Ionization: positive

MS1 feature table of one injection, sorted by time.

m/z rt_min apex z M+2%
145.931 0.12 2.1e1 - -
118.946 0.12 9.1e0 - -
114.971 0.13 1.6e1 - -
186.962 0.14 3.2e1 - -
163.943 0.15 8.1e0 - -
112.961 0.16 1.1e1 - -
130.969 0.19 5.3e1 - -
145.935 0.19 2.7e1 - -
114.968 0.19 1.3e1 - -
135.945 0.19 1.0e1 - -
236.948 0.19 7.1e0 - -
107.955 0.20 1.2e1 - -
143.962 0.25 2.7e1 - -
111.970 0.25 7.1e0 - -
182.961 0.26 1.1e1 - -
114.970 0.27 9.3e0 - -
145.930 0.28 2.0e1 - -
258.887 0.32 1.6e1 - -
158.005 0.36 1.0e1 - -
117.937 0.37 2.0e1 - -
182.964 0.37 1.4e1 - -
118.942 0.37 9.7e0 - -
186.959 0.39 3.4e1 - -
143.962 0.42 2.8e1 - -
159.967 0.42 1.0e1 - -
135.942 0.42 9.6e0 - -
149.956 0.45 1.1e1 - -
114.970 0.46 7.3e0 - -
117.939 0.46 1.9e1 - -
158.002 0.48 1.1e1 - -
186.964 0.49 2.9e1 - -
102.092 0.52 7.1e0 - -
128.953 0.56 4.4e1 - -
241.884 0.57 1.7e1 - -
146.943 0.57 7.3e0 - -
113.968 0.57 4.1e1 - -
117.934 0.57 2.0e1 - -
107.952 0.57 8.1e0 - -
156.969 0.57 8.1e0 - -
112.958 0.58 6.1e0 - -
114.974 0.60 1.1e1 - -
140.993 0.60 9.1e0 - -
111.026 0.62 7.1e0 - -
143.964 0.63 2.8e1 - -
107.953 0.66 7.1e0 - -
145.938 0.67 2.6e1 - -
186.963 0.67 2.2e1 - -
146.169 0.68 4.2e1 - -
243.021 0.70 4.4e1 - -
115.991 0.70 1.8e1 - -
455.830 0.70 1.4e1 - -
100.027 0.71 5.1e1 - -
555.865 0.71 5.1e1 - -
411.930 0.71 4.9e1 - -
610.899 0.71 4.6e1 - -
756.843 0.71 3.7e1 - -
170.067 0.71 3.6e1 - -
117.947 0.71 2.7e1 - -
133.000 0.71 2.5e1 - -
786.799 0.71 2.5e1 - -
151.955 0.71 2.2e1 - -
714.787 0.71 1.9e1 - -
367.881 0.71 1.9e1 - -
867.831 0.71 1.5e1 - -
262.880 0.71 1.2e1 - -
157.034 0.71 1.0e1 - -
256.947 0.72 5.1e1 - -
269.953 0.72 4.9e1 - -
525.902 0.72 4.1e1 - -
615.865 0.72 3.2e1 - -
755.839 0.72 3.2e1 - -
529.866 0.72 3.2e1 - -
224.909 0.72 2.3e1 - -
153.955 0.72 1.7e1 - -
113.970 0.72 1.6e1 - -
515.802 0.72 1.0e1 - -
263.940 0.73 4.8e1 - -
442.884 0.73 3.6e1 - -
149.957 0.73 3.5e1 - -
475.789 0.73 2.9e1 - -
105.005 0.73 2.7e1 - -
116.988 0.73 2.2e1 - -
354.931 0.73 1.5e1 - -
123.042 0.74 4.3e1 - -
120.067 0.91 3.7e1 - -
131.054 0.91 1.8e1 - -
115.041 0.92 3.4e1 - -
433.170 0.92 2.4e1 - -
324.067 0.93 2.7e1 - -
1032.306 0.94 4.4e1 - -
1570.475 0.94 3.3e1 - -
1162.879 0.94 2.9e1 - -
1921.072 0.94 2.7e1 - -
1751.575 0.95 4.8e1 - -
1921.619 0.95 3.7e1 - -
418.157 0.95 3.2e1 - -
643.183 0.95 3.1e1 - -
712.697 0.95 3.1e1 - -
696.733 0.95 2.6e1 - -
1080.282 0.95 2.0e1 - -
